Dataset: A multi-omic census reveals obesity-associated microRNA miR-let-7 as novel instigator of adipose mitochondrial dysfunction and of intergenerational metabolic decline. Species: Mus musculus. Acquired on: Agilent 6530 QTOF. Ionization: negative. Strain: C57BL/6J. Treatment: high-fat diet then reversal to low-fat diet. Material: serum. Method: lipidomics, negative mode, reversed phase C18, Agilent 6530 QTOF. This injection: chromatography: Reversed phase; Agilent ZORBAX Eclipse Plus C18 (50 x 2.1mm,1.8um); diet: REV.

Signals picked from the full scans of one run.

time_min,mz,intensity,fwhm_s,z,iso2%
0.97,169.013,1.2e3,17,-,-
0.98,389.284,2.2e3,7,-,-
0.98,733.461,2.1e3,4,-,-
0.98,212.097,1.7e3,10,-,-
0.98,598.348,1.6e3,6,-,-
0.98,565.329,1.4e3,12,-,-
0.99,283.032,2.6e3,15,-,-
0.99,292.030,2.2e3,3,-,-
0.99,571.327,1.6e3,11,-,-
0.99,335.217,1.4e3,10,-,-
0.99,643.384,1.3e3,5,-,-
0.99,510.300,1.3e3,12,-,-
0.99,480.294,1.1e3,8,-,-
1.00,143.025,3.2e3,8,-,-
1.00,630.387,2.9e3,6,-,-
1.00,235.169,2.6e3,6,-,-
1.00,401.192,2.6e3,2,-,-
1.00,221.020,2.3e3,18,-,-
1.00,496.292,1.4e3,7,-,-
1.00,1080.009,1.3e3,5,-,-
1.00,379.245,3.5e3,10,1,-
1.00,475.217,2.9e3,11,-,-
1.00,563.331,2.3e3,5,-,-
1.00,209.154,2.1e3,5,-,-
1.00,431.201,1.3e3,4,-,-
1.00,220.083,1.3e3,19,-,-
1.00,533.287,1.2e3,6,-,-
1.00,842.338,1.2e3,10,-,-
1.01,568.328,3.4e3,9,-,-
1.01,237.149,2.9e3,5,-,-
1.01,172.031,2.8e3,14,-,-
1.01,353.220,2.4e3,8,-,-
1.01,154.999,2.3e3,8,-,-
1.01,203.031,1.5e3,10,-,-
1.01,709.365,1.5e3,5,-,-
1.01,1227.682,1.5e3,8,-,-
1.02,221.154,3.5e3,10,-,-
1.02,451.269,1.8e3,8,-,-
1.02,303.156,1.7e3,9,-,-
1.02,761.341,1.5e3,10,-,-
1.02,567.335,1.2e3,5,-,-
1.03,599.356,1.5e3,7,-,-
1.03,138.020,1.5e3,16,-,-
1.03,459.253,1.2e3,10,-,-
1.03,831.564,1.2e3,3,-,-
1.04,689.435,2.3e3,6,1,-
1.04,294.181,1.9e3,25,-,-
1.04,647.349,1.5e3,7,1,-
1.04,1261.681,1.2e3,10,1,-
1.04,817.203,1.1e3,8,-,-
1.04,519.297,1.1e3,4,-,-
1.05,564.329,2.5e3,11,-,-
1.05,1179.678,2.5e3,11,-,-
1.05,638.364,2.3e3,9,1,-
1.05,558.287,3.4e3,6,-,-
1.05,1203.681,2.5e3,8,1,30
1.05,737.351,2.1e3,5,-,-
1.05,566.333,2.1e3,5,-,-
1.05,300.009,2.1e3,10,-,-
1.05,573.340,1.7e3,7,-,-
1.05,227.199,1.5e3,7,-,-
1.05,128.034,1.4e3,17,-,-
1.05,774.440,1.4e3,8,-,-
1.05,1228.683,1.2e3,8,-,-
1.06,292.027,2.3e3,3,-,-
1.06,185.154,1.8e3,9,-,-
1.06,1641.005,1.7e3,6,1,57
1.06,1019.609,1.6e3,8,1,-
1.06,784.338,1.4e3,10,-,-
1.06,527.307,1.1e3,5,-,-
1.07,1169.678,2.5e3,7,1,46
1.07,181.009,2.2e3,31,-,-
1.07,1180.681,1.8e3,7,-,-
1.07,1043.608,1.7e3,6,1,-
1.07,1617.007,1.4e3,4,1,53
1.07,1665.010,1.4e3,6,1,65
1.08,279.231,2.6e3,17,-,-
1.08,718.410,2.4e3,6,-,-
1.08,584.329,2.3e3,5,-,-
1.08,569.331,1.4e3,5,-,-
1.08,236.973,1.3e3,9,-,-
1.08,483.246,1.3e3,4,-,-
1.08,506.278,1.3e3,7,-,-
1.08,1067.613,1.2e3,4,-,-
1.08,473.278,1.2e3,7,-,-
1.09,355.226,1.9e3,3,-,-
1.09,337.227,1.5e3,9,-,-
1.09,280.157,1.3e3,6,-,-
1.09,129.055,1.1e3,19,-,-
1.09,766.354,2.1e3,11,-,-
1.09,121.032,2.0e3,48,-,-
1.09,800.420,1.6e3,6,-,-
1.09,709.358,1.4e3,3,1,-
1.09,212.100,1.3e3,18,-,-
1.09,503.283,1.2e3,9,-,-
1.09,449.151,1.1e3,16,-,-
1.09,431.217,1.1e3,4,-,-
1.09,609.346,1.1e3,5,-,-
1.10,760.337,3.3e3,11,-,-
1.10,645.404,2.1e3,10,-,-
1.10,353.211,1.9e3,13,-,-
1.10,352.213,1.9e3,30,-,-
1.10,241.214,1.5e3,10,-,-
1.10,203.028,1.4e3,4,-,-
1.10,614.344,1.2e3,6,-,-
1.10,646.395,1.2e3,8,-,-
1.10,361.164,1.2e3,4,-,-
1.10,179.012,1.2e3,13,-,-
1.10,335.211,1.1e3,3,-,-
1.11,369.207,3.3e3,5,1,-
1.11,583.292,2.4e3,7,-,-
1.11,730.416,2.1e3,7,1,33
1.11,664.291,1.2e3,5,-,-
1.11,249.978,1.2e3,7,-,-
1.11,585.337,1.2e3,3,-,-
1.11,421.156,1.2e3,10,-,-
1.11,311.169,1.1e3,5,-,-
1.12,143.023,3.5e3,60,-,-
1.12,351.215,3.4e3,7,-,-
1.12,674.391,3.0e3,7,-,-
1.12,198.157,2.4e3,6,-,-
1.12,224.024,2.3e3,17,-,-
1.12,756.396,2.1e3,6,1,-
1.12,135.030,1.9e3,17,-,-
1.12,337.233,1.8e3,8,-,-
1.12,341.117,1.5e3,7,-,-
1.12,519.286,1.5e3,12,1,-
1.12,239.126,1.2e3,8,-,-
1.12,314.977,1.2e3,4,-,-
1.12,433.224,1.1e3,4,-,-
1.12,553.312,1.1e3,6,-,-
1.13,309.175,3.0e3,17,-,-
1.13,225.006,2.0e3,7,-,-
1.13,415.304,1.8e3,29,-,-
1.13,133.032,1.6e3,13,-,-
1.13,101.020,1.4e3,12,-,-
1.14,155.003,2.7e3,17,-,-
1.14,375.185,2.0e3,7,-,-
1.14,511.308,1.9e3,8,1,-
1.14,219.004,1.6e3,8,-,-
1.14,159.980,1.4e3,7,-,-
1.14,217.161,1.1e3,3,-,-
1.14,1155.680,1.1e3,8,-,-
1.14,305.210,3.6e3,11,-,-
1.14,599.324,2.8e3,4,-,-
1.14,195.081,1.8e3,8,-,-
1.14,403.234,1.1e3,4,-,-
1.15,559.291,2.0e3,7,-,-
1.15,687.381,1.5e3,8,-,-
1.15,995.604,1.2e3,9,-,-
1.16,232.975,3.6e3,33,-,-
1.16,197.052,1.7e3,5,-,-
1.16,632.371,1.3e3,4,-,-
1.17,601.377,2.6e3,7,-,-
1.17,794.341,2.2e3,10,1,-
1.17,236.972,1.9e3,19,-,-
1.17,513.298,1.2e3,4,-,-
1.18,1213.684,2.6e3,7,1,30
1.18,135.032,1.2e3,6,-,-
1.19,435.251,2.1e3,8,-,-
1.19,1627.012,1.6e3,5,1,60
1.19,292.031,2.9e3,5,-,-
1.19,249.977,1.3e3,3,-,-
1.19,975.639,1.2e3,5,-,-
1.20,1207.670,2.7e3,6,1,32
1.20,631.380,2.5e3,5,-,-
1.20,475.227,2.2e3,5,-,-
1.20,197.048,1.9e3,19,-,-
1.20,612.325,1.6e3,11,-,-
1.20,761.449,1.5e3,8,-,-
1.21,531.336,2.6e3,4,-,-
1.22,292.028,3.3e3,15,-,-
1.22,1571.025,2.6e3,5,1,44
1.22,319.226,2.5e3,12,-,-
1.22,719.356,1.9e3,11,-,-
1.22,441.265,1.7e3,8,-,-
1.22,585.354,1.6e3,5,-,-
1.22,467.283,1.5e3,10,-,-
1.22,171.135,1.4e3,13,-,-
1.22,473.255,1.2e3,6,-,-
1.23,1100.696,2.6e3,9,-,-
1.23,558.342,2.3e3,7,-,-
1.23,1157.695,2.2e3,9,1,32
1.23,415.229,1.4e3,5,-,-
1.23,447.207,1.2e3,13,-,-
1.24,240.976,2.0e3,28,-,-
1.24,289.181,1.9e3,4,-,-
1.24,698.351,1.1e3,6,-,-
1.24,1594.015,3.2e3,6,1,38
1.24,457.286,2.6e3,8,-,-
1.24,947.609,2.0e3,4,1,-
1.24,581.625,1.3e3,5,-,-
1.25,197.050,1.9e3,73,-,-
1.25,542.325,1.7e3,2,-,-
1.25,800.364,1.4e3,9,-,-
1.26,686.373,3.2e3,13,-,-
1.26,203.027,1.2e3,5,-,-
1.27,377.229,1.6e3,6,-,-
1.27,431.225,1.6e3,6,-,-
1.27,610.360,1.4e3,4,-,-
